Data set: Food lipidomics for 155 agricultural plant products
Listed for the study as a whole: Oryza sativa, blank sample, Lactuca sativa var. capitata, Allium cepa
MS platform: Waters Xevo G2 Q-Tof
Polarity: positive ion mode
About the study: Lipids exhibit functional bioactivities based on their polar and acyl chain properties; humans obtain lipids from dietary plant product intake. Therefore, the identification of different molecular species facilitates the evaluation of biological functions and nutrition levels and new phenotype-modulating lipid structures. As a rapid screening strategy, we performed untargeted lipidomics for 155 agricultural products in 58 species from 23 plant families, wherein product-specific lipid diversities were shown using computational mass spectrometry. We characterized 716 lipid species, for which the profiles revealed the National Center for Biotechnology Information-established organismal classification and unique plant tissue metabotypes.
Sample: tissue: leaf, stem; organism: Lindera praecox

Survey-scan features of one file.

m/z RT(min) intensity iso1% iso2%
1053.013 10.64 5.9e2 - -
171.147 10.64 4.5e2 - -
1411.033 10.64 4.0e2 - -
129.103 10.64 3.6e2 - -
391.287 10.64 8.4e2 - -
149.930 10.65 7.5e2 - -
427.378 10.65 4.3e2 - -
1220.036 10.65 5.4e2 53 -
155.116 10.65 4.0e2 - -
966.899 10.65 9.5e2 - -
1054.015 10.65 5.4e2 - -
1132.023 10.65 3.5e2 - -
1055.000 10.65 3.1e2 - -
536.443 10.66 8.1e2 - -
125.109 10.66 5.8e2 - -
881.862 10.66 5.2e2 - -
207.156 10.66 3.1e2 - -
1453.335 10.66 3.1e2 - -
111.094 10.66 7.8e2 - -
139.120 10.66 6.8e2 - -
969.886 10.66 5.1e2 - -
1131.006 10.66 4.8e2 - -
688.500 10.66 2.9e2 - -
111.092 10.67 6.6e2 - -
151.125 10.67 4.4e2 - -
125.112 10.67 3.0e2 - -
881.876 10.67 5.1e2 - -
955.897 10.67 4.4e2 - -
872.578 10.68 5.4e2 69 -
1053.022 10.68 5.0e2 - -
940.905 10.68 4.1e2 - -
128.108 10.68 5.6e2 - -
301.217 10.68 4.2e2 - -
139.126 10.68 5.8e2 - -
926.868 10.68 4.1e2 - -
1054.029 10.69 3.4e2 - -
871.571 10.70 9.9e2 - -
149.932 10.70 1.0e3 - -
371.312 10.70 3.4e2 - -
188.957 10.71 8.7e2 - -
147.936 10.71 4.9e2 - -
966.903 10.71 3.2e2 - -
149.023 10.72 6.1e2 - -
872.589 10.72 5.5e2 - -
937.894 10.72 4.6e2 - -
690.509 10.72 4.2e2 27 -
207.161 10.72 3.4e2 - -
129.104 10.72 6.4e2 - -
536.425 10.72 6.3e2 - -
967.888 10.72 4.8e2 - -
871.564 10.73 7.8e2 - -
427.370 10.73 3.6e2 - -
964.892 10.73 3.6e2 - -
536.445 10.73 3.2e2 - -
391.283 10.73 1.3e3 - -
1127.051 10.73 1.1e3 76 -
183.142 10.73 4.1e2 - -
1129.068 10.74 4.1e2 - -
279.161 10.74 4.0e2 - -
167.034 10.74 3.7e2 - -
893.549 10.74 3.7e2 - -
926.886 10.74 2.9e2 - -
128.105 10.75 4.5e2 - -
936.919 10.75 3.3e2 - -
125.110 10.75 3.1e2 - -
937.909 10.75 3.0e2 - -
913.850 10.75 5.2e2 - -
1127.103 10.75 3.3e2 - -
427.379 10.76 5.4e2 - -
450.366 10.76 5.0e2 - -
962.896 10.76 4.4e2 - -
183.147 10.76 3.0e2 - -
936.896 10.76 5.9e2 - -
149.026 10.76 5.8e2 - -
1217.963 10.76 2.9e2 - -
1128.071 10.76 6.7e2 - -
872.579 10.77 8.4e2 - -
169.139 10.77 5.2e2 - -
688.483 10.77 5.0e2 - -
745.766 10.77 4.6e2 - -
1127.074 10.78 8.0e2 - -
988.925 10.79 4.6e2 62 -
188.966 10.79 4.3e2 - -
151.124 10.79 4.3e2 - -
170.130 10.80 1.2e3 - -
536.439 10.80 4.7e2 - -
690.495 10.80 3.7e2 - -
125.106 10.80 3.3e2 - -
190.959 10.80 7.8e2 - -
205.084 10.80 3.2e2 - -
183.151 10.81 6.0e2 - -
301.219 10.81 4.6e2 - -
155.119 10.81 3.4e2 - -
824.798 10.81 2.9e2 - -
114.090 10.82 3.8e2 - -
167.032 10.82 6.7e2 - -
744.762 10.82 5.8e2 - -
963.886 10.82 3.2e2 - -
142.123 10.83 5.9e2 - -
279.160 10.83 5.3e2 - -
1454.319 10.85 3.9e2 - -
171.150 10.85 3.5e2 - -
690.509 10.85 3.7e2 - -
169.130 10.86 9.0e2 - -
149.932 10.86 8.1e2 - -
190.957 10.86 5.9e2 - -
1453.296 10.86 5.1e2 - -
129.103 10.86 3.6e2 - -
188.954 10.86 7.4e2 - -
128.109 10.88 6.9e2 - -
128.106 10.88 4.1e2 - -
537.434 10.88 3.4e2 - -
391.288 10.89 1.0e3 - -
149.026 10.90 7.3e2 - -
688.475 10.90 3.8e2 - -
139.123 10.90 4.2e2 - -
171.144 10.90 3.9e2 - -
893.549 10.90 3.7e2 - -
183.149 10.91 6.3e2 - -
125.108 10.91 5.6e2 - -
1044.941 10.91 1.7e3 80 -
893.501 10.91 5.9e2 - -
198.156 10.91 3.6e2 - -
948.863 10.91 3.5e2 - -
114.092 10.92 3.3e2 - -
128.114 10.92 3.2e2 - -
1047.938 10.92 2.9e2 - -
118.087 10.92 3.5e2 - -
871.565 10.93 7.6e2 87 -
183.154 10.93 6.0e2 - -
871.585 10.93 6.8e2 - -
167.035 10.93 3.3e2 - -
927.884 10.94 4.1e2 - -
155.119 10.95 3.5e2 - -
190.959 10.95 6.0e2 - -
155.113 10.96 3.6e2 - -
149.926 10.96 3.1e2 - -
695.733 10.96 2.9e2 - -
914.870 10.96 4.5e2 59 -
188.955 10.97 5.3e2 - -
536.442 10.97 3.5e2 - -
950.924 10.97 3.0e2 - -
137.109 10.97 3.2e2 - -
914.856 10.98 7.9e2 - -
125.107 10.98 3.7e2 - -
872.566 10.98 4.8e2 - -
926.888 10.98 4.1e2 - -
301.215 10.98 3.3e2 - -
171.148 10.98 4.6e2 - -
183.154 10.98 4.3e2 - -
948.870 10.99 4.2e2 - -
149.024 11.00 9.3e2 - -
151.123 11.00 5.9e2 - -
922.864 11.00 4.9e2 - -
169.135 11.00 9.7e2 - -
338.337 11.01 4.7e2 - -
690.487 11.01 3.1e2 - -
171.144 11.01 4.7e2 - -
872.557 11.01 3.6e2 - -
1247.052 11.02 6.4e2 92 -
183.146 11.02 6.4e2 - -
694.740 11.02 5.2e2 - -
190.960 11.02 6.3e2 - -
128.111 11.02 3.8e2 - -
118.088 11.02 5.5e2 - -
151.121 11.03 4.0e2 - -
427.374 11.03 3.7e2 - -
169.130 11.03 8.1e2 - -
207.162 11.03 4.3e2 - -
392.283 11.04 7.1e2 - -
149.027 11.04 7.0e2 - -
167.032 11.04 5.8e2 - -
690.508 11.04 4.5e2 - -
948.897 11.04 3.7e2 - -
1479.083 11.05 3.0e2 - -
690.516 11.05 4.8e2 32 24
871.595 11.05 4.6e2 - -
427.380 11.05 4.6e2 - -
397.371 11.06 8.0e2 - -
1248.081 11.06 6.1e2 - -
111.094 11.06 5.1e2 - -
151.125 11.06 3.8e2 - -
188.958 11.06 8.5e2 - -
125.110 11.06 5.2e2 - -
893.533 11.06 3.4e2 - -
1046.935 11.06 3.0e2 - -
169.133 11.07 9.3e2 - -
155.114 11.07 5.2e2 - -
922.853 11.07 3.9e2 - -
128.108 11.08 7.6e2 - -
169.136 11.08 8.5e2 - -
183.150 11.08 2.9e2 - -
114.091 11.09 4.2e2 - -
392.295 11.09 3.8e2 - -
170.122 11.09 3.0e2 - -
129.104 11.09 4.0e2 - -
397.382 11.10 6.0e2 - -
398.388 11.10 3.1e2 - -
1273.074 11.11 3.1e2 - -
149.932 11.11 1.0e3 - -
